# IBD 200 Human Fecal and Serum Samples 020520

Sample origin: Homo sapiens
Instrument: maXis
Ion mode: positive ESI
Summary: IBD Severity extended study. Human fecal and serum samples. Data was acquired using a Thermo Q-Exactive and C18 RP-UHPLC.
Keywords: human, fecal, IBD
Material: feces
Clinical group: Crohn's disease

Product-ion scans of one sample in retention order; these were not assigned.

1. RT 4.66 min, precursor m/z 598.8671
Mass | RelativeIntensity
73.0291 | 10.1
80.0549 | 13.6
87.0444 | 14.5
89.0599 | 54.1
102.0678 | 33.3
124.0808 | 39.7
133.0858 | 100.0
144.0771 | 21.6
146.0935 | 24.1
155.0992 | 21.7
166.0898 | 15.3
177.1123 | 58.5
188.1037 | 14.2
221.1378 | 14.5

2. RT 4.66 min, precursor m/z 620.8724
Mass | RelativeIntensity
80.0550 | 10.1
89.0602 | 52.1
102.0674 | 24.1
124.0807 | 27.7
133.0860 | 100.0
144.0766 | 29.9
146.0938 | 16.0
155.0991 | 18.4
166.0899 | 27.3
177.1121 | 58.5
188.1028 | 23.9
210.1170 | 12.8
221.1381 | 20.2
232.1292 | 10.7

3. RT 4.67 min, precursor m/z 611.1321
Mass | RelativeIntensity
80.0564 | 13.4
87.0462 | 11.3
89.0615 | 65.3
102.0696 | 36.2
124.0829 | 40.6
133.0882 | 100.0
144.0794 | 15.7
146.0967 | 22.7
155.1021 | 21.0
166.0926 | 13.2
168.1098 | 10.2
177.1156 | 52.7
188.1066 | 13.0
221.1426 | 16.6

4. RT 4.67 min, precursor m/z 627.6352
Mass | RelativeIntensity
89.0614 | 54.6
102.0695 | 20.0
124.0829 | 34.1
133.0884 | 100.0
144.0791 | 24.9
146.0963 | 18.6
155.1012 | 18.0
166.0928 | 27.7
168.1095 | 11.3
177.1153 | 55.5
188.1066 | 21.1
210.1198 | 12.8
221.1413 | 20.4
232.1336 | 11.7

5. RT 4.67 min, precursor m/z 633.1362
Mass | RelativeIntensity
87.0458 | 10.9
89.0615 | 54.2
102.0695 | 25.0
124.0830 | 34.5
133.0883 | 100.0
144.0796 | 19.2
146.0963 | 23.4
155.1019 | 22.3
166.0931 | 18.8
177.1154 | 62.5
188.1069 | 14.8
199.1286 | 11.5
210.1201 | 10.5
221.1424 | 21.8

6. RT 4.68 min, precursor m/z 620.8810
Mass | RelativeIntensity
80.0560 | 15.5
87.0460 | 10.7
89.0615 | 55.4
102.0696 | 31.6
124.0829 | 37.2
133.0883 | 100.0
144.0785 | 13.6
146.0968 | 21.2
155.1020 | 22.6
166.0934 | 16.2
168.1095 | 9.3
177.1157 | 51.6
188.1067 | 13.5
221.1418 | 13.9

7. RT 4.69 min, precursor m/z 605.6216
Mass | RelativeIntensity
80.0565 | 12.1
89.0620 | 60.6
102.0695 | 34.2
124.0827 | 29.0
133.0882 | 100.0
144.0797 | 32.3
146.0973 | 24.1
155.1010 | 10.4
166.0943 | 32.7
177.1154 | 45.8
188.1068 | 22.3
199.1284 | 7.8
221.1409 | 17.7
254.1462 | 8.3

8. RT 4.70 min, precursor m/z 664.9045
Mass | RelativeIntensity
89.0629 | 48.7
102.0709 | 22.3
124.0850 | 27.5
133.0901 | 100.0
144.0815 | 22.3
146.0990 | 18.9
155.1041 | 20.8
166.0954 | 22.2
177.1177 | 61.2
188.1098 | 22.1
210.1233 | 16.9
221.1453 | 25.6
232.1367 | 13.5
254.1503 | 13.4

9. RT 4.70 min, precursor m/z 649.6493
Mass | RelativeIntensity
89.0627 | 52.5
102.0710 | 23.6
124.0848 | 31.7
133.0901 | 100.0
144.0815 | 27.0
146.0986 | 19.6
155.1038 | 15.3
166.0951 | 27.2
177.1179 | 62.5
188.1091 | 24.3
199.1319 | 12.7
210.1223 | 14.4
221.1457 | 23.3
232.1370 | 14.4

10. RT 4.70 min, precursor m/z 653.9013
Mass | RelativeIntensity
87.0474 | 12.2
89.0627 | 53.5
102.0711 | 27.7
124.0850 | 35.9
133.0903 | 100.0
144.0811 | 13.8
146.0984 | 22.2
155.1039 | 23.2
166.0947 | 13.4
168.1122 | 11.0
177.1176 | 53.0
188.1095 | 13.0
199.1324 | 11.5
221.1445 | 18.0

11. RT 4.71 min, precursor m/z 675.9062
Mass | RelativeIntensity
89.0628 | 52.4
102.0712 | 22.4
124.0848 | 27.1
133.0901 | 100.0
144.0815 | 18.0
146.0984 | 20.3
155.1039 | 21.4
166.0955 | 19.0
168.1125 | 11.1
177.1178 | 63.7
188.1093 | 19.3
199.1315 | 12.8
210.1236 | 13.4
221.1454 | 23.4

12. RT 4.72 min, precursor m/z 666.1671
Mass | RelativeIntensity
87.0466 | 10.1
89.0621 | 49.0
102.0704 | 25.0
124.0836 | 34.8
133.0891 | 100.0
144.0807 | 18.0
146.0974 | 23.3
155.1028 | 29.0
166.0942 | 15.8
177.1166 | 66.1
188.1073 | 14.3
199.1301 | 14.3
221.1438 | 23.0
265.1730 | 10.1

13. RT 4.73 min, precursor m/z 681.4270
Mass | RelativeIntensity
89.0622 | 50.2
102.0701 | 18.9
124.0842 | 26.7
133.0894 | 100.0
144.0805 | 24.1
146.0972 | 16.2
155.1025 | 16.8
166.0940 | 23.1
177.1170 | 66.2
188.1078 | 24.5
199.1302 | 13.2
210.1213 | 16.6
221.1432 | 24.2
232.1357 | 13.6

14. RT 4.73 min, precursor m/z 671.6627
Mass | RelativeIntensity
89.0619 | 57.9
102.0699 | 24.0
124.0839 | 33.7
133.0892 | 100.0
144.0798 | 25.8
146.0974 | 17.6
155.1031 | 21.8
166.0937 | 24.8
168.1115 | 12.5
177.1167 | 66.5
188.1077 | 24.6
199.1309 | 12.8
210.1213 | 20.3
221.1436 | 26.7

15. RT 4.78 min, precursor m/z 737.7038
Mass | RelativeIntensity
89.0612 | 52.2
102.0691 | 17.2
124.0826 | 24.6
133.0882 | 100.0
144.0796 | 18.1
146.0962 | 22.6
155.1014 | 17.7
166.0926 | 26.0
168.1091 | 15.3
177.1147 | 70.0
188.1057 | 23.1
199.1282 | 17.5
210.1189 | 15.7
221.1421 | 34.0

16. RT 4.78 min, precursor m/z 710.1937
Mass | RelativeIntensity
87.0456 | 10.6
89.0615 | 50.4
102.0687 | 23.3
124.0830 | 31.5
133.0880 | 100.0
146.0958 | 22.8
155.1013 | 23.8
166.0925 | 11.9
168.1096 | 14.1
177.1150 | 66.7
199.1284 | 18.0
210.1199 | 10.3
221.1413 | 27.2
243.1543 | 11.7

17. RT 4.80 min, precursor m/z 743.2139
Mass | RelativeIntensity
87.0448 | 11.2
89.0606 | 45.0
102.0683 | 17.8
124.0815 | 27.9
133.0870 | 100.0
144.0778 | 11.1
146.0946 | 19.2
155.0999 | 27.9
166.0912 | 11.3
168.1085 | 10.7
177.1136 | 68.0
188.1048 | 12.1
199.1269 | 16.2
221.1401 | 25.7

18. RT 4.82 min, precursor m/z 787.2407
Mass | RelativeIntensity
89.0596 | 39.3
102.0673 | 15.3
124.0806 | 24.6
133.0855 | 100.0
146.0933 | 20.6
155.0989 | 20.2
166.0897 | 12.1
168.1069 | 13.2
177.1118 | 71.0
188.1027 | 12.8
199.1246 | 21.7
221.1379 | 35.6
243.1511 | 16.5
265.1637 | 18.0

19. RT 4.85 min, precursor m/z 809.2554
Mass | RelativeIntensity
87.0441 | 12.8
89.0596 | 41.2
102.0665 | 17.1
117.0900 | 12.6
124.0799 | 23.8
133.0853 | 100.0
146.0933 | 18.9
155.0985 | 26.9
168.1062 | 11.9
177.1114 | 78.4
199.1245 | 22.8
221.1374 | 35.4
243.1507 | 15.1
265.1636 | 19.8

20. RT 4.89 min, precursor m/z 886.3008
Mass | RelativeIntensity
89.0568 | 43.0
124.0759 | 14.8
133.0812 | 100.0
146.0882 | 18.8
166.0845 | 16.2
168.1009 | 13.2
177.1058 | 69.9
188.0973 | 13.7
190.1125 | 13.2
199.1179 | 23.5
221.1299 | 49.9
243.1425 | 15.2
265.1548 | 19.3
309.1812 | 13.9

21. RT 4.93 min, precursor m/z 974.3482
Mass | RelativeIntensity
87.0428 | 13.6
89.0577 | 48.5
117.0866 | 24.5
131.0654 | 15.0
133.0812 | 100.0
175.0907 | 17.2
177.1059 | 84.1
188.0972 | 19.7
221.1326 | 49.5
254.1348 | 20.7
265.1574 | 29.1
309.1787 | 17.9
353.2073 | 16.0
397.2356 | 14.7

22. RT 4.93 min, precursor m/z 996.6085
Mass | RelativeIntensity
89.0574 | 33.6
133.0822 | 100.0
155.0942 | 31.6
177.1057 | 73.4
188.0988 | 16.0
199.1187 | 17.2
221.1309 | 37.7
243.1456 | 13.8
265.1556 | 34.5
276.1445 | 12.1
309.1804 | 25.9
353.2060 | 13.6
397.2327 | 18.4
441.2556 | 15.1

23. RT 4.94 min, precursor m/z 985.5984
Mass | RelativeIntensity
89.0569 | 38.6
117.0887 | 24.1
131.0661 | 19.2
133.0819 | 100.0
155.0941 | 23.3
168.1017 | 17.8
175.0926 | 19.0
177.1070 | 94.2
199.1177 | 46.0
212.1282 | 15.1
221.1322 | 53.4
243.1452 | 20.9
265.1553 | 23.3
353.2027 | 14.4

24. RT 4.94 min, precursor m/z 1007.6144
Mass | RelativeIntensity
87.0408 | 14.6
89.0573 | 39.3
113.0555 | 14.4
117.0879 | 21.9
133.0813 | 100.0
168.1012 | 15.6
177.1058 | 65.4
212.1261 | 12.8
221.1332 | 46.6
243.1449 | 27.9
254.1363 | 20.0
265.1544 | 22.3
309.1803 | 18.1
353.2050 | 13.4

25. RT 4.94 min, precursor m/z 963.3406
Mass | RelativeIntensity
89.0578 | 57.7
117.0872 | 36.8
133.0825 | 100.0
146.0872 | 23.3
166.0834 | 13.7
168.1023 | 26.0
177.1069 | 93.2
188.0975 | 20.8
199.1185 | 32.3
221.1308 | 66.7
232.1218 | 18.8
265.1575 | 28.9
298.1613 | 17.3
309.1854 | 19.5

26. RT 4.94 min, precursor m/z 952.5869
Mass | RelativeIntensity
89.0569 | 41.5
117.0889 | 20.7
133.0821 | 100.0
146.0883 | 12.5
155.0933 | 21.7
166.0839 | 12.5
177.1065 | 81.4
199.1186 | 14.5
221.1340 | 55.5
243.1411 | 24.6
254.1344 | 13.0
265.1570 | 31.6
276.1509 | 14.9
309.1797 | 29.3

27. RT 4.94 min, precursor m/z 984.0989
Mass | RelativeIntensity
87.0405 | 14.0
89.0573 | 38.7
117.0870 | 18.3
124.0774 | 20.4
133.0826 | 100.0
168.1002 | 15.8
175.0900 | 19.2
177.1058 | 75.4
199.1201 | 24.1
221.1322 | 53.4
243.1421 | 21.4
265.1554 | 25.7
309.1757 | 17.0
485.2791 | 13.8

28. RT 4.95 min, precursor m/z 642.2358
Mass | RelativeIntensity
73.0278 | 25.4
80.0533 | 19.7
87.0432 | 18.4
89.0584 | 83.6
102.0662 | 38.6
124.0789 | 41.1
133.0838 | 100.0
144.0746 | 23.1
146.0914 | 16.7
166.0868 | 13.0
177.1091 | 42.2
188.0998 | 13.5
210.1122 | 9.0
221.1343 | 11.7

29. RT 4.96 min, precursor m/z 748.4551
Mass | RelativeIntensity
89.0587 | 51.6
102.0659 | 22.4
124.0785 | 36.7
133.0840 | 100.0
146.0917 | 28.1
155.0969 | 15.3
166.0874 | 23.3
168.1040 | 16.9
177.1096 | 69.9
188.1006 | 21.7
199.1219 | 15.9
210.1116 | 15.2
221.1354 | 28.3
232.1259 | 13.9

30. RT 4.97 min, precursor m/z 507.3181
Mass | RelativeIntensity
73.0279 | 25.5
80.0538 | 18.7
87.0424 | 19.1
89.0588 | 81.9
102.0657 | 44.4
124.0798 | 38.9
133.0839 | 100.0
146.0897 | 13.2
155.0979 | 18.2
166.0866 | 12.4
177.1094 | 49.0
188.1002 | 15.2
221.1340 | 11.8
505.3263 | 14.5

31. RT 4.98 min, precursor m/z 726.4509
Mass | RelativeIntensity
87.0439 | 14.8
89.0593 | 68.8
102.0665 | 27.4
124.0802 | 40.1
133.0848 | 100.0
144.0760 | 22.1
146.0931 | 16.5
155.0979 | 23.4
166.0892 | 25.0
168.1046 | 14.9
177.1111 | 60.4
188.1023 | 22.5
199.1244 | 14.7
221.1372 | 29.3

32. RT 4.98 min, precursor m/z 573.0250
Mass | RelativeIntensity
73.0285 | 41.8
80.0537 | 19.4
87.0439 | 21.5
89.0592 | 100.0
102.0671 | 42.7
124.0800 | 43.6
133.0854 | 99.2
144.0760 | 24.2
146.0926 | 21.2
155.0973 | 8.5
166.0876 | 13.8
177.1116 | 42.6
188.1016 | 13.3
221.1366 | 8.7

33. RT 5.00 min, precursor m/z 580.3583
Mass | RelativeIntensity
73.0289 | 12.8
80.0549 | 17.9
89.0601 | 71.0
102.0675 | 47.8
124.0808 | 51.0
133.0861 | 100.0
144.0770 | 34.4
146.0941 | 29.3
155.0987 | 24.4
166.0902 | 26.0
177.1124 | 58.7
188.1026 | 21.6
210.1174 | 14.1
232.1311 | 13.4

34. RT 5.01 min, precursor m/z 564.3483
Mass | RelativeIntensity
73.0284 | 16.0
80.0546 | 21.6
87.0442 | 16.4
89.0602 | 74.5
102.0681 | 39.3
124.0806 | 37.6
133.0861 | 100.0
144.0770 | 34.5
146.0939 | 20.9
155.1003 | 16.1
166.0907 | 20.8
168.1067 | 11.1
177.1123 | 57.5
188.1025 | 13.7

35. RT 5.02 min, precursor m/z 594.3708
Mass | RelativeIntensity
73.0283 | 14.8
80.0550 | 24.3
87.0449 | 14.7
89.0599 | 60.4
102.0676 | 44.7
124.0812 | 45.7
133.0858 | 100.0
144.0767 | 25.8
146.0942 | 31.0
155.0985 | 13.0
166.0899 | 23.5
177.1115 | 59.8
188.1034 | 14.8
221.1373 | 17.0

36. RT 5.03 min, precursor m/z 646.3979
Mass | RelativeIntensity
80.0549 | 12.3
87.0438 | 14.0
89.0599 | 53.1
102.0677 | 32.9
124.0804 | 37.0
133.0857 | 100.0
144.0765 | 24.0
146.0941 | 25.2
155.0989 | 19.0
166.0907 | 23.7
168.1074 | 14.3
177.1123 | 54.6
188.1026 | 22.5
221.1376 | 23.2

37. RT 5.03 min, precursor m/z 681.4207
Mass | RelativeIntensity
89.0603 | 60.9
102.0677 | 26.1
124.0805 | 44.2
133.0862 | 100.0
144.0759 | 22.9
146.0937 | 28.3
155.0989 | 25.2
166.0909 | 26.8
177.1125 | 82.9
188.1033 | 29.9
190.1209 | 16.6
199.1256 | 17.4
221.1371 | 22.2
232.1315 | 16.7

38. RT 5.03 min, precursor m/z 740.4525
Mass | RelativeIntensity
89.0599 | 71.2
102.0678 | 19.0
124.0808 | 25.2
133.0857 | 100.0
144.0758 | 27.0
146.0942 | 20.1
155.1007 | 15.7
166.0893 | 31.2
168.1066 | 16.8
177.1125 | 71.2
188.1049 | 22.1
199.1248 | 14.3
221.1370 | 16.9
265.1644 | 15.3

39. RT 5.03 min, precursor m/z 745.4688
Mass | RelativeIntensity
87.0446 | 16.7
89.0599 | 45.1
102.0670 | 24.6
124.0815 | 21.9
133.0858 | 100.0
146.0929 | 21.4
155.0978 | 17.5
166.0893 | 27.5
177.1125 | 75.3
188.1036 | 18.6
199.1260 | 18.4
210.1144 | 12.1
221.1387 | 24.3
232.1321 | 12.2

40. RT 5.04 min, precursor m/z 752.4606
Mass | RelativeIntensity
87.0449 | 11.8
89.0599 | 43.5
102.0680 | 18.8
117.0924 | 12.1
124.0795 | 21.9
133.0858 | 100.0
144.0761 | 20.0
146.0946 | 28.1
166.0907 | 22.1
168.1061 | 16.7
177.1109 | 65.7
188.1008 | 13.6
210.1168 | 20.5
221.1400 | 19.0

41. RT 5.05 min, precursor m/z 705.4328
Mass | RelativeIntensity
89.0596 | 40.2
102.0676 | 41.5
124.0806 | 37.0
133.0859 | 100.0
144.0766 | 23.7
146.0935 | 27.7
155.0988 | 25.9
168.1056 | 25.8
177.1118 | 74.1
188.1029 | 19.2
199.1247 | 17.3
210.1161 | 18.9
221.1386 | 31.4
644.0078 | 16.4

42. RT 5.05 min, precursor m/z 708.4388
Mass | RelativeIntensity
87.0449 | 17.1
89.0598 | 56.9
102.0675 | 31.6
124.0809 | 43.8
133.0861 | 100.0
144.0756 | 21.6
146.0939 | 33.3
166.0918 | 27.7
168.1064 | 23.5
177.1125 | 70.7
188.1041 | 23.0
190.1189 | 17.7
199.1249 | 17.2
221.1397 | 26.4

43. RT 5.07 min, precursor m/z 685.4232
Mass | RelativeIntensity
80.0540 | 12.0
89.0601 | 60.4
102.0677 | 32.0
124.0807 | 45.8
133.0859 | 100.0
144.0763 | 28.3
146.0935 | 24.7
155.0992 | 16.1
166.0894 | 25.2
177.1117 | 49.1
188.1025 | 15.3
210.1157 | 12.4
221.1163 | 11.6
232.1297 | 16.8

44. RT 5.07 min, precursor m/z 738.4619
Mass | RelativeIntensity
80.0546 | 16.2
87.0457 | 17.6
89.0603 | 45.0
102.0670 | 36.1
124.0802 | 58.8
133.0856 | 100.0
144.0760 | 16.8
146.0934 | 35.3
155.0996 | 23.1
166.0914 | 18.5
168.1061 | 21.7
177.1124 | 66.3
188.1025 | 27.4
221.1369 | 30.7

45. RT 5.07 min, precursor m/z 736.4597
Mass | RelativeIntensity
89.0591 | 29.8
102.0673 | 12.5
124.0813 | 24.1
133.0859 | 100.0
144.0768 | 10.0
146.0951 | 28.1
155.0988 | 17.3
166.0884 | 12.8
168.1074 | 19.0
177.1127 | 56.1
210.1152 | 9.8
212.1327 | 9.8
221.1395 | 34.0
254.1435 | 8.9

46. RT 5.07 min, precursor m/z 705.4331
Mass | RelativeIntensity
89.0598 | 43.5
102.0679 | 15.9
117.0902 | 21.1
124.0814 | 26.4
133.0859 | 100.0
144.0772 | 19.5
146.0937 | 32.4
166.0903 | 32.3
177.1114 | 46.2
188.1039 | 14.8
199.1261 | 14.4
210.1162 | 16.9
221.1387 | 22.3
644.0152 | 18.0

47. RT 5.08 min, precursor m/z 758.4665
Mass | RelativeIntensity
80.0555 | 15.5
89.0595 | 42.7
102.0681 | 20.5
124.0813 | 46.7
133.0863 | 100.0
144.0761 | 17.0
146.0947 | 21.2
166.0899 | 33.3
168.1067 | 17.4
177.1122 | 72.2
188.1046 | 15.7
199.1251 | 19.9
210.1165 | 14.3
221.1370 | 33.0

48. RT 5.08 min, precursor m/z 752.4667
Mass | RelativeIntensity
87.0451 | 15.4
89.0597 | 44.4
102.0677 | 18.3
124.0809 | 48.2
133.0859 | 100.0
144.0787 | 16.6
146.0945 | 22.3
166.0902 | 18.9
168.1088 | 15.6
175.0944 | 15.4
177.1113 | 96.2
188.1032 | 36.3
199.1259 | 17.6
221.1384 | 20.1

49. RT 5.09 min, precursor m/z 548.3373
Mass | RelativeIntensity
73.0285 | 37.5
80.0534 | 13.6
87.0436 | 26.2
89.0601 | 50.8
102.0678 | 14.8
111.0729 | 14.8
124.0803 | 39.2
133.0861 | 100.0
146.0922 | 10.4
166.0897 | 9.4
177.1140 | 23.5
233.0666 | 10.7
328.1686 | 10.1
507.2767 | 16.3

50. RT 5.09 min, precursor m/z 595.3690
Mass | RelativeIntensity
73.0289 | 13.5
87.0442 | 13.3
89.0599 | 53.9
102.0677 | 40.6
124.0804 | 45.9
133.0858 | 100.0
144.0763 | 32.1
146.0937 | 28.0
155.0996 | 18.5
166.0897 | 24.7
177.1118 | 54.6
188.1030 | 14.2
210.1166 | 13.2
221.1383 | 16.4

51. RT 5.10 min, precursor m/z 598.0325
Mass | RelativeIntensity
80.0552 | 13.6
89.0595 | 41.1
102.0676 | 33.1
124.0809 | 30.9
133.0859 | 100.0
144.0781 | 23.0
146.0940 | 26.6
155.0991 | 12.5
166.0898 | 10.0
177.1113 | 44.0
188.1023 | 16.1
210.1163 | 15.7
221.1376 | 12.8
232.1310 | 17.0

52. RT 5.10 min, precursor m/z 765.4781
Mass | RelativeIntensity
89.0593 | 36.8
102.0679 | 19.8
117.0900 | 17.7
124.0810 | 27.0
133.0858 | 100.0
146.0942 | 24.0
155.0988 | 27.8
168.1070 | 13.8
177.1122 | 49.8
178.1141 | 10.3
188.1029 | 18.1
199.1277 | 11.1
210.1159 | 14.7
221.1380 | 28.9

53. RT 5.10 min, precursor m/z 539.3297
Mass | RelativeIntensity
73.0284 | 11.9
80.0541 | 29.7
89.0597 | 71.0
102.0665 | 31.4
124.0798 | 35.2
133.0863 | 100.0
144.0764 | 25.6
146.0902 | 17.1
155.0975 | 14.0
166.0901 | 14.3
168.1071 | 15.4
177.1127 | 58.2
254.1402 | 11.5
309.1920 | 9.8

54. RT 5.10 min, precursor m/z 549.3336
Mass | RelativeIntensity
89.0594 | 64.2
102.0674 | 55.4
124.0808 | 42.7
131.0688 | 11.7
133.0858 | 100.0
144.0786 | 15.1
146.0950 | 28.1
155.0994 | 16.8
166.0881 | 24.3
177.1111 | 42.6
188.1039 | 13.6
199.1227 | 15.1
210.1192 | 13.9
221.1355 | 11.9

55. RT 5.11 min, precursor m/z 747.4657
Mass | RelativeIntensity
89.0602 | 44.9
117.0903 | 12.3
124.0797 | 36.9
131.0699 | 16.1
133.0858 | 100.0
134.0904 | 15.3
144.0766 | 17.1
146.0947 | 25.2
157.0858 | 12.3
166.0908 | 18.6
177.1128 | 61.7
188.1026 | 18.6
221.1375 | 27.7
254.1407 | 14.3

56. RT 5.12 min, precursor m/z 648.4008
Mass | RelativeIntensity
89.0598 | 53.4
102.0675 | 47.2
124.0813 | 43.5
131.0710 | 13.9
133.0856 | 100.0
144.0763 | 22.0
146.0931 | 22.8
155.0984 | 13.8
166.0891 | 14.4
177.1120 | 57.4
188.1021 | 23.1
210.1166 | 17.4
221.1388 | 22.5
232.1281 | 18.2

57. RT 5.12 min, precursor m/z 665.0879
Mass | RelativeIntensity
80.0552 | 16.3
89.0597 | 59.8
102.0679 | 26.4
117.0915 | 13.9
124.0806 | 39.4
133.0854 | 100.0
146.0930 | 20.9
155.0995 | 13.3
166.0890 | 17.0
177.1129 | 54.0
188.1034 | 12.6
210.1163 | 17.1
221.1372 | 29.8
232.1300 | 19.5

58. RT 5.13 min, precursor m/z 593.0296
Mass | RelativeIntensity
80.0548 | 15.9
87.0448 | 12.6
89.0597 | 59.8
102.0678 | 52.0
124.0805 | 51.1
133.0855 | 100.0
144.0757 | 25.5
146.0932 | 27.0
155.0990 | 15.7
166.0894 | 24.2
168.1087 | 10.9
177.1122 | 49.5
188.1011 | 9.4
221.1377 | 14.4

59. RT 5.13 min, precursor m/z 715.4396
Mass | RelativeIntensity
80.0544 | 17.0
89.0600 | 38.7
102.0681 | 26.8
117.0927 | 12.7
124.0804 | 52.2
133.0856 | 100.0
146.0956 | 20.6
155.0990 | 13.2
166.0913 | 17.5
177.1118 | 57.5
188.1031 | 26.3
210.1162 | 26.8
232.1305 | 26.5
309.1754 | 11.5

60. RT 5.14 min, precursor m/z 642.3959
Mass | RelativeIntensity
87.0442 | 11.8
89.0594 | 66.6
102.0675 | 36.6
124.0799 | 40.7
133.0860 | 100.0
144.0771 | 26.0
146.0930 | 40.0
155.0995 | 17.4
166.0903 | 24.0
177.1123 | 70.2
188.1017 | 19.3
210.1137 | 11.7
221.1387 | 19.9
232.1290 | 11.5

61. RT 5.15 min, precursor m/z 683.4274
Mass | RelativeIntensity
89.0601 | 52.2
102.0681 | 26.1
124.0808 | 35.1
133.0856 | 100.0
144.0768 | 12.9
146.0942 | 23.4
155.1000 | 19.9
166.0903 | 29.2
168.1080 | 15.5
177.1125 | 44.0
188.1025 | 22.7
210.1169 | 15.6
221.1362 | 21.2
265.1644 | 16.0

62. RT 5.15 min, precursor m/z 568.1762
Mass | RelativeIntensity
73.0274 | 10.7
80.0545 | 29.2
87.0443 | 17.9
89.0591 | 61.6
102.0684 | 49.9
124.0810 | 44.8
133.0853 | 100.0
144.0767 | 24.7
146.0940 | 17.1
155.0978 | 12.9
166.0888 | 19.7
177.1120 | 54.0
188.1019 | 23.6
199.1235 | 15.6

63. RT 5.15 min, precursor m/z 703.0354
Mass | RelativeIntensity
80.0537 | 18.2
89.0593 | 32.8
102.0671 | 14.8
124.0790 | 24.6
133.0863 | 100.0
144.0781 | 13.0
146.0949 | 37.3
155.0985 | 12.2
166.0892 | 19.4
168.1071 | 21.2
177.1127 | 60.8
188.1034 | 10.3
221.1359 | 10.4
644.0172 | 24.5

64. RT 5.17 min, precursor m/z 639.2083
Mass | RelativeIntensity
73.0282 | 26.3
80.0534 | 17.4
87.0436 | 19.3
89.0602 | 79.8
102.0676 | 50.9
124.0814 | 26.4
133.0863 | 100.0
144.0762 | 24.4
146.0945 | 12.5
155.0955 | 10.4
177.1115 | 43.8
210.1191 | 15.3
221.1336 | 12.5
429.1661 | 9.8

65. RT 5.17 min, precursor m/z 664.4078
Mass | RelativeIntensity
80.0562 | 16.4
89.0605 | 94.8
102.0671 | 34.3
124.0801 | 31.6
133.0864 | 100.0
144.0763 | 34.0
146.0928 | 21.2
166.0902 | 33.8
168.1060 | 18.4
177.1130 | 96.0
188.1025 | 30.8
199.1230 | 41.7
221.1368 | 46.5
232.1292 | 24.0

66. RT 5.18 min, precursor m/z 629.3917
Mass | RelativeIntensity
80.0548 | 17.4
89.0595 | 42.1
102.0668 | 57.1
124.0808 | 40.4
133.0866 | 100.0
144.0791 | 20.3
146.0939 | 35.3
155.0994 | 21.2
166.0892 | 32.5
177.1124 | 96.3
188.1033 | 17.9
210.1143 | 15.8
221.1387 | 26.0
414.2988 | 32.2

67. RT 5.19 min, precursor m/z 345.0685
Mass | RelativeIntensity
137.0231 | 6.6
160.0524 | 5.0
244.0383 | 6.0
245.0446 | 8.5
256.0376 | 12.2
257.0390 | 8.1
272.0304 | 10.1
273.0392 | 10.3
285.0406 | 4.2
301.0336 | 7.2
302.0368 | 10.3
329.0290 | 20.5
330.0354 | 100.0
331.0443 | 13.5

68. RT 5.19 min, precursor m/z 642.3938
Mass | RelativeIntensity
73.0294 | 16.7
89.0600 | 67.9
102.0677 | 59.4
124.0800 | 44.6
133.0854 | 100.0
144.0777 | 37.5
146.0936 | 20.3
155.0979 | 22.2
166.0893 | 36.2
177.1120 | 72.5
188.1039 | 27.7
221.1398 | 17.6
232.1292 | 15.4
279.8221 | 15.3

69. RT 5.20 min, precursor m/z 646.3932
Mass | RelativeIntensity
80.0537 | 18.7
89.0607 | 83.1
102.0676 | 42.3
124.0803 | 32.1
133.0861 | 100.0
144.0766 | 38.2
146.0945 | 17.9
155.0977 | 17.7
166.0909 | 19.4
177.1122 | 77.3
191.7677 | 18.7
232.1296 | 26.5
254.1434 | 17.3
644.0115 | 84.9

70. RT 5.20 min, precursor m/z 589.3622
Mass | RelativeIntensity
73.0297 | 16.8
80.0544 | 20.7
89.0603 | 77.1
102.0674 | 48.2
124.0807 | 55.0
133.0861 | 100.0
144.0776 | 21.2
146.0938 | 42.0
166.0905 | 29.1
177.1116 | 48.6
188.1030 | 18.1
210.1151 | 11.5
221.1342 | 15.3
254.1423 | 13.4

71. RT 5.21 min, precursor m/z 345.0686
Mass | RelativeIntensity
137.0229 | 8.8
245.0424 | 5.4
256.0359 | 7.4
258.0380 | 4.4
272.0362 | 7.3
273.0411 | 8.7
301.0382 | 4.6
302.0446 | 15.2
315.0577 | 5.5
329.0268 | 8.9
330.0368 | 100.0
331.0401 | 10.5

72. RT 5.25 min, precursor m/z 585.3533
Mass | RelativeIntensity
80.0529 | 15.7
87.0448 | 27.0
89.0602 | 39.5
102.0672 | 31.3
124.0806 | 54.4
131.0703 | 17.3
133.0860 | 100.0
144.0771 | 17.7
146.0934 | 16.5
155.0984 | 18.8
166.0900 | 24.8
168.1071 | 20.8
177.1115 | 62.0
199.1250 | 17.8

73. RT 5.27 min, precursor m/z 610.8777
Mass | RelativeIntensity
89.0602 | 55.8
102.0675 | 31.3
124.0790 | 15.2
131.0713 | 13.6
133.0854 | 100.0
144.0760 | 25.7
146.0947 | 19.1
166.0901 | 29.3
177.1119 | 51.5
188.1019 | 30.7
210.1153 | 20.5
232.1293 | 18.0
265.1647 | 14.9
609.3397 | 22.5

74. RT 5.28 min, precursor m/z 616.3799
Mass | RelativeIntensity
87.0447 | 17.2
89.0605 | 64.4
102.0677 | 21.1
124.0820 | 58.5
133.0856 | 100.0
144.0768 | 19.6
146.0922 | 17.7
155.0983 | 26.6
166.0901 | 59.0
168.1077 | 16.2
177.1117 | 53.9
188.1032 | 17.3
210.1163 | 17.1
221.1403 | 14.2

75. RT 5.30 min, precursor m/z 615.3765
Mass | RelativeIntensity
73.0294 | 20.8
80.0555 | 15.5
89.0606 | 34.9
102.0679 | 39.8
117.0922 | 22.4
124.0807 | 46.4
133.0865 | 100.0
144.0760 | 27.4
146.0941 | 51.5
155.0996 | 14.8
166.0892 | 15.2
168.1076 | 22.0
177.1119 | 55.0
188.1022 | 22.8

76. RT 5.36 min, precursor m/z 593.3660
Mass | RelativeIntensity
87.0460 | 10.7
89.0599 | 45.2
102.0671 | 32.4
111.0722 | 10.2
124.0790 | 29.9
133.0863 | 100.0
144.0748 | 20.2
155.0997 | 9.9
166.0910 | 12.9
177.1118 | 58.8
178.1163 | 10.8
188.1060 | 10.5
210.1158 | 9.9
375.2047 | 9.4

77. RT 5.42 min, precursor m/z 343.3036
Mass | RelativeIntensity
81.0709 | 3.1
95.0850 | 8.0
109.1017 | 4.3
183.1739 | 10.1
240.2319 | 100.0
241.2370 | 15.1

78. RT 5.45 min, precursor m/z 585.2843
Mass | RelativeIntensity
73.0286 | 15.6
80.0543 | 12.3
89.0614 | 19.2
102.0679 | 16.0
124.0816 | 13.0
133.0862 | 30.8
144.0773 | 8.8
177.1243 | 12.2
273.1288 | 6.0
297.1241 | 100.0
298.1266 | 15.6
299.1377 | 36.5
300.1440 | 10.1
583.2533 | 38.5

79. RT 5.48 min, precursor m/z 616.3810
Mass | RelativeIntensity
89.0598 | 22.3
102.0670 | 27.3
111.0737 | 10.9
124.0810 | 31.1
133.0861 | 100.0
144.0765 | 24.1
146.0921 | 14.3
166.0877 | 15.2
168.1049 | 17.9
177.1125 | 45.6
188.1038 | 15.4
205.8629 | 11.5
210.1165 | 21.5
265.1632 | 11.2

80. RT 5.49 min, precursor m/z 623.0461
Mass | RelativeIntensity
89.0606 | 4.4
289.9441 | 6.5
331.9553 | 6.0
393.9706 | 17.1
413.9767 | 8.4
415.9723 | 15.4
455.9867 | 14.1
457.9840 | 4.6
475.9953 | 15.8
477.9892 | 35.4
478.9913 | 5.4
540.0073 | 100.0
541.0142 | 9.4
558.0172 | 26.3

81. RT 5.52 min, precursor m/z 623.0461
Mass | RelativeIntensity
290.9296 | 4.9
331.9527 | 10.7
351.9597 | 5.5
393.9714 | 21.9
413.9801 | 17.0
415.9706 | 12.6
455.9886 | 17.6
457.9825 | 6.4
475.9954 | 18.9
477.9903 | 45.2
478.9858 | 5.3
540.0062 | 100.0
541.0139 | 12.1
558.0145 | 34.2

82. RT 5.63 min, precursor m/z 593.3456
Mass | RelativeIntensity
89.0608 | 13.2
90.0635 | 6.6
124.0778 | 8.0
133.0868 | 29.7
139.0067 | 6.3
144.0773 | 9.5
166.0879 | 7.2
177.1103 | 7.9
180.1023 | 100.0
181.1026 | 10.6
303.1703 | 27.8
343.1657 | 17.7
344.1726 | 8.5
468.2548 | 9.6

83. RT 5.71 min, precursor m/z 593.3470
Mass | RelativeIntensity
124.0757 | 8.7
180.1020 | 100.0
181.1051 | 12.1
303.1704 | 56.2
304.1740 | 11.8
343.1656 | 11.7
344.1714 | 9.1
468.2496 | 9.4

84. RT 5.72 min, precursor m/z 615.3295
Mass | RelativeIntensity
89.0605 | 5.0
133.0861 | 5.3
146.0568 | 5.7
190.0839 | 3.3
202.0842 | 36.5
203.0885 | 6.9
281.1608 | 3.2
313.1523 | 100.0
314.1569 | 20.6
325.1524 | 50.2
326.1592 | 8.7
490.2351 | 9.6

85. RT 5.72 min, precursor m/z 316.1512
Mass | RelativeIntensity
120.0799 | 10.3
124.0739 | 6.5
125.0804 | 6.5
138.0912 | 12.3
165.0277 | 6.1
166.0903 | 7.5
180.1013 | 100.0
181.1031 | 5.9
184.0547 | 5.5
204.0342 | 26.9
222.0448 | 19.7
225.1061 | 5.5
240.0514 | 16.9
314.3428 | 74.3

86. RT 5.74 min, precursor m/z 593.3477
Mass | RelativeIntensity
124.0764 | 8.6
180.1022 | 100.0
181.1050 | 12.1
301.1555 | 3.8
303.1703 | 53.2
304.1736 | 9.9
343.1653 | 12.4
344.1729 | 9.5
468.2485 | 9.2

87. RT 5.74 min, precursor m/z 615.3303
Mass | RelativeIntensity
89.0591 | 4.8
133.0858 | 5.5
202.0837 | 39.1
203.0867 | 5.3
281.1615 | 6.0
311.1363 | 8.4
313.1520 | 100.0
314.1552 | 14.6
325.1533 | 44.5
326.1539 | 11.4
367.1671 | 6.0
490.2348 | 8.3
613.3027 | 3.9
615.3227 | 17.8

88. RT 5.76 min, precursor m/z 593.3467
Mass | RelativeIntensity
124.0768 | 6.3
180.1021 | 100.0
181.1042 | 11.2
301.1561 | 9.7
303.1709 | 46.7
304.1734 | 9.7
343.1653 | 13.5
344.1726 | 10.1
468.2498 | 8.1

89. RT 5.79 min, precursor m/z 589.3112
Mass | RelativeIntensity
89.0599 | 3.2
133.0854 | 3.6
166.0877 | 3.3
180.1023 | 100.0
181.1059 | 9.1
301.1544 | 19.4
303.1702 | 55.2
304.1812 | 3.4
343.1651 | 14.8
344.1723 | 8.8
466.2320 | 3.6
468.2498 | 12.1
558.0112 | 3.2

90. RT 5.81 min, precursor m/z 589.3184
Mass | RelativeIntensity
89.0604 | 10.4
122.0604 | 3.9
124.0780 | 10.7
180.1025 | 100.0
181.1050 | 9.3
192.1093 | 3.8
301.1604 | 11.9
302.1570 | 7.3
303.1706 | 38.9
343.1673 | 16.0
344.1690 | 8.6
466.2285 | 6.0
468.2499 | 8.5
559.0199 | 3.9

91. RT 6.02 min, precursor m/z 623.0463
Mass | RelativeIntensity
331.9543 | 5.1
351.9586 | 6.2
353.9531 | 4.9
393.9699 | 19.7
413.9765 | 12.7
415.9729 | 15.6
455.9895 | 21.8
457.9799 | 7.6
475.9937 | 25.3
477.9888 | 39.2
540.0069 | 100.0
541.0054 | 12.1
558.0190 | 32.0
559.0211 | 5.2
